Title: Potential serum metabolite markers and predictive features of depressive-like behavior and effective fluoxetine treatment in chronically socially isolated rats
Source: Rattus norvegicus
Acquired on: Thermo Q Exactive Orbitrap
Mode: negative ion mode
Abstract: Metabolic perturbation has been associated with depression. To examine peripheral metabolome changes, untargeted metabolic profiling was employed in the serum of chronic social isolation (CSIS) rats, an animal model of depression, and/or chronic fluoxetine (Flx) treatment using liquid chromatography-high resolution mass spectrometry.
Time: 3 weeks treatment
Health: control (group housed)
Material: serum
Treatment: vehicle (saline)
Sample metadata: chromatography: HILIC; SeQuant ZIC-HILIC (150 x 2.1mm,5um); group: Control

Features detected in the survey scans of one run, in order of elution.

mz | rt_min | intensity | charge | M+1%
259.9628 | 6.35 | 2.5e4 | - | -
348.1124 | 6.35 | 2.4e4 | - | -
357.1191 | 6.35 | 1.5e4 | - | -
482.1338 | 6.41 | 1.6e5 | - | -
346.1077 | 6.41 | 9.0e4 | - | -
146.9671 | 6.41 | 4.6e4 | - | -
671.4654 | 6.41 | 3.8e4 | - | -
229.0831 | 6.41 | 2.4e4 | - | -
248.9218 | 6.41 | 1.9e4 | - | -
740.5224 | 6.41 | 1.9e4 | - | -
269.9473 | 6.41 | 1.9e4 | - | -
89.0223 | 6.46 | 3.6e5 | - | -
313.0928 | 6.46 | 3.2e5 | 1 | 16
379.0129 | 6.46 | 1.5e5 | - | -
395.0805 | 6.46 | 7.5e4 | - | -
363.1119 | 6.46 | 5.9e4 | - | -
108.0229 | 6.46 | 3.8e4 | - | -
173.0465 | 6.46 | 1.4e4 | - | -
236.0486 | 6.52 | 3.6e5 | 1 | 12
212.0418 | 6.52 | 1.9e5 | - | -
185.0229 | 6.52 | 9.7e4 | - | -
247.0631 | 6.52 | 8.0e4 | - | -
263.0580 | 6.52 | 3.7e4 | - | -
442.1929 | 6.52 | 2.4e4 | - | -
89.0052 | 6.52 | 2.2e4 | - | -
206.0863 | 6.52 | 1.6e4 | - | -
480.1145 | 6.57 | 3.4e5 | 1 | 22
453.0957 | 6.57 | 2.1e5 | - | -
710.2668 | 6.57 | 1.2e5 | - | -
593.1510 | 6.57 | 8.2e4 | - | -
455.0922 | 6.57 | 6.0e4 | - | -
74.0249 | 6.57 | 5.2e4 | - | -
306.1016 | 6.57 | 4.4e4 | - | -
247.0281 | 6.57 | 4.4e4 | - | -
255.9922 | 6.57 | 4.3e4 | - | -
117.0319 | 6.57 | 2.7e4 | - | -
144.0314 | 6.57 | 1.3e4 | - | -
289.0387 | 6.62 | 4.9e5 | - | -
246.0078 | 6.62 | 2.7e5 | - | -
164.0588 | 6.62 | 2.4e5 | - | -
581.1876 | 6.62 | 2.3e5 | - | -
213.9765 | 6.62 | 2.2e5 | - | -
433.1139 | 6.62 | 2.1e5 | 1 | 25
231.9319 | 6.62 | 1.6e5 | - | -
345.0397 | 6.62 | 1.6e5 | - | -
157.0153 | 6.62 | 1.4e5 | - | -
228.0103 | 6.62 | 9.3e4 | 2 | 17
512.2685 | 6.62 | 8.9e4 | 1 | 19
456.2087 | 6.62 | 7.5e4 | - | -
279.6141 | 6.62 | 7.2e4 | 2 | 55
203.0680 | 6.62 | 7.1e4 | - | -
337.0387 | 6.62 | 6.9e4 | - | -
130.0521 | 6.62 | 6.8e4 | - | -
265.1477 | 6.62 | 6.0e4 | - | -
248.0802 | 6.62 | 5.3e4 | - | -
110.9771 | 6.62 | 5.0e4 | - | -
326.9623 | 6.62 | 4.8e4 | - | -
146.0293 | 6.62 | 4.5e4 | - | -
264.0546 | 6.62 | 4.2e4 | - | -
380.1748 | 6.62 | 3.9e4 | - | -
175.0334 | 6.62 | 3.5e4 | - | -
175.0176 | 6.62 | 3.1e4 | - | -
309.1742 | 6.62 | 2.6e4 | - | -
263.0771 | 6.62 | 2.5e4 | - | -
203.0568 | 6.62 | 2.4e4 | - | -
144.9605 | 6.62 | 2.4e4 | - | -
279.1083 | 6.62 | 2.3e4 | - | -
597.1818 | 6.62 | 2.0e4 | - | -
124.0171 | 6.62 | 1.8e4 | - | -
129.0400 | 6.62 | 1.8e4 | - | -
69.0346 | 6.62 | 1.7e4 | - | -
295.0128 | 6.62 | 1.6e4 | - | -
138.9719 | 6.62 | 1.5e4 | - | -
128.9608 | 6.62 | 1.5e4 | - | -
672.4695 | 6.62 | 1.4e4 | - | -
112.9870 | 6.68 | 5.3e5 | - | -
103.0411 | 6.68 | 4.2e5 | - | -
129.0570 | 6.68 | 4.1e5 | - | -
163.0622 | 6.68 | 3.3e5 | 1 | 8
222.0809 | 6.68 | 3.0e5 | - | -
215.0334 | 6.68 | 3.0e5 | 1 | 7
269.0877 | 6.68 | 2.4e5 | - | -
116.9299 | 6.68 | 2.1e5 | - | -
75.0090 | 6.68 | 1.7e5 | - | -
113.0258 | 6.68 | 1.7e5 | - | -
376.6434 | 6.68 | 1.6e5 | 2 | 36
164.0397 | 6.68 | 1.5e5 | - | -
251.0773 | 6.68 | 1.3e5 | - | -
261.0785 | 6.68 | 1.2e5 | - | -
71.0139 | 6.68 | 1.2e5 | - | -
277.0735 | 6.68 | 1.1e5 | - | -
425.1470 | 6.68 | 1.1e5 | - | -
230.9971 | 6.68 | 8.8e4 | - | -
162.8950 | 6.68 | 8.0e4 | - | -
356.0987 | 6.68 | 7.6e4 | - | -
301.0564 | 6.68 | 7.1e4 | - | -
300.0393 | 6.68 | 6.8e4 | - | -
310.0965 | 6.68 | 6.7e4 | - | -
263.0228 | 6.68 | 6.6e4 | - | -
201.0234 | 6.68 | 5.7e4 | - | -
72.9932 | 6.68 | 5.3e4 | - | -
157.0125 | 6.68 | 4.8e4 | - | -
291.1085 | 6.68 | 4.2e4 | - | -
135.0310 | 6.68 | 3.9e4 | - | -
63.9925 | 6.68 | 3.9e4 | - | -
160.0261 | 6.68 | 3.9e4 | - | -
260.0823 | 6.68 | 3.8e4 | - | -
191.0569 | 6.68 | 3.2e4 | - | -
163.9093 | 6.68 | 3.1e4 | - | -
281.0848 | 6.68 | 3.0e4 | - | -
88.0046 | 6.68 | 2.9e4 | - | -
186.0417 | 6.68 | 2.9e4 | - | -
818.5701 | 6.68 | 2.7e4 | - | -
129.9769 | 6.68 | 2.6e4 | - | -
204.0519 | 6.68 | 2.6e4 | - | -
117.9300 | 6.68 | 2.6e4 | - | -
122.0009 | 6.68 | 2.6e4 | - | -
136.9925 | 6.68 | 2.5e4 | - | -
164.8918 | 6.68 | 2.4e4 | - | -
283.1033 | 6.68 | 2.4e4 | - | -
96.9610 | 6.68 | 2.3e4 | - | -
126.9063 | 6.68 | 2.3e4 | - | -
353.2003 | 6.68 | 2.2e4 | - | -
217.9769 | 6.68 | 2.2e4 | - | -
232.9317 | 6.68 | 2.1e4 | - | -
206.9974 | 6.68 | 1.9e4 | - | -
145.0153 | 6.68 | 1.8e4 | - | -
216.0516 | 6.68 | 1.8e4 | - | -
170.8341 | 6.68 | 1.8e4 | - | -
110.0009 | 6.68 | 1.7e4 | - | -
219.0514 | 6.68 | 1.7e4 | - | -
165.9068 | 6.68 | 1.6e4 | - | -
156.0062 | 6.68 | 1.5e4 | - | -
62.9853 | 6.68 | 1.5e4 | - | -
180.0344 | 6.68 | 1.4e4 | - | -
127.0412 | 6.68 | 1.3e4 | - | -
191.9946 | 6.68 | 1.1e4 | - | -
239.0780 | 6.68 | 1.1e4 | - | -
216.0993 | 6.73 | 5.1e5 | 1 | 7
162.8401 | 6.73 | 1.0e5 | - | -
160.8429 | 6.73 | 9.1e4 | - | -
173.0940 | 6.73 | 8.6e4 | - | -
89.0473 | 6.73 | 8.5e4 | - | -
792.5545 | 6.73 | 7.6e4 | 1 | 62
790.5401 | 6.73 | 7.0e4 | 1 | 59
168.0345 | 6.73 | 6.2e4 | - | -
187.8617 | 6.73 | 4.6e4 | - | -
820.5863 | 6.73 | 3.6e4 | 1 | 60
119.9482 | 6.73 | 3.5e4 | - | -
164.8370 | 6.73 | 3.4e4 | - | -
131.0838 | 6.73 | 3.0e4 | - | -
305.0681 | 6.73 | 2.1e4 | - | -
140.0112 | 6.73 | 2.0e4 | - | -
133.9929 | 6.73 | 1.9e4 | - | -
214.8806 | 6.73 | 1.9e4 | - | -
320.0807 | 6.73 | 1.7e4 | - | -
173.0074 | 6.73 | 1.6e4 | - | -
109.0421 | 6.73 | 1.2e4 | - | -
808.5501 | 6.79 | 1.5e5 | 1 | 39
780.5193 | 6.79 | 6.9e4 | - | -
279.0946 | 6.79 | 6.5e4 | - | -
806.5342 | 6.79 | 5.0e4 | - | -
197.0131 | 6.79 | 3.8e4 | - | -
189.8588 | 6.79 | 3.5e4 | - | -
336.1122 | 6.79 | 2.2e4 | - | -
231.0319 | 6.79 | 2.2e4 | - | -
391.0884 | 6.79 | 1.1e4 | - | -
186.9152 | 6.79 | 1.1e4 | - | -
203.0375 | 6.84 | 1.8e5 | 1 | 7
187.0426 | 6.84 | 1.8e5 | - | -
182.9975 | 6.84 | 6.0e4 | - | -
326.0879 | 6.84 | 5.3e4 | - | -
217.0528 | 6.84 | 1.8e4 | - | -
89.0390 | 6.84 | 1.5e4 | - | -
164.0476 | 6.84 | 1.2e4 | - | -
204.0881 | 6.84 | 8.5e3 | - | -
750.5447 | 6.90 | 5.2e5 | 1 | 50
140.9875 | 6.90 | 4.8e5 | - | -
748.5292 | 6.90 | 4.2e5 | 1 | 50
266.0702 | 6.90 | 2.3e5 | 1 | 17
746.5134 | 6.90 | 2.2e5 | - | -
722.5136 | 6.90 | 2.2e5 | 1 | 46
778.5758 | 6.90 | 2.0e5 | 1 | 44
341.1199 | 6.90 | 1.5e5 | 1 | 10
776.5598 | 6.90 | 1.3e5 | 1 | 56
238.0757 | 6.90 | 1.2e5 | - | -
445.0775 | 6.90 | 9.0e4 | - | -
293.1756 | 6.90 | 7.8e4 | 1 | 21
806.6059 | 6.90 | 4.8e4 | - | -
162.0418 | 6.90 | 4.0e4 | - | -
314.1013 | 6.90 | 2.7e4 | - | -
313.0498 | 6.90 | 1.7e4 | - | -
883.5345 | 6.95 | 2.6e5 | 1 | 55
338.0881 | 6.95 | 1.8e5 | - | -
179.0028 | 6.95 | 1.4e5 | - | -
158.0832 | 6.95 | 1.2e5 | - | -
234.1349 | 6.95 | 4.2e4 | - | -
394.1538 | 6.95 | 3.3e4 | - | -
284.1383 | 6.95 | 2.3e4 | - | -
149.0254 | 6.95 | 9.1e3 | - | -
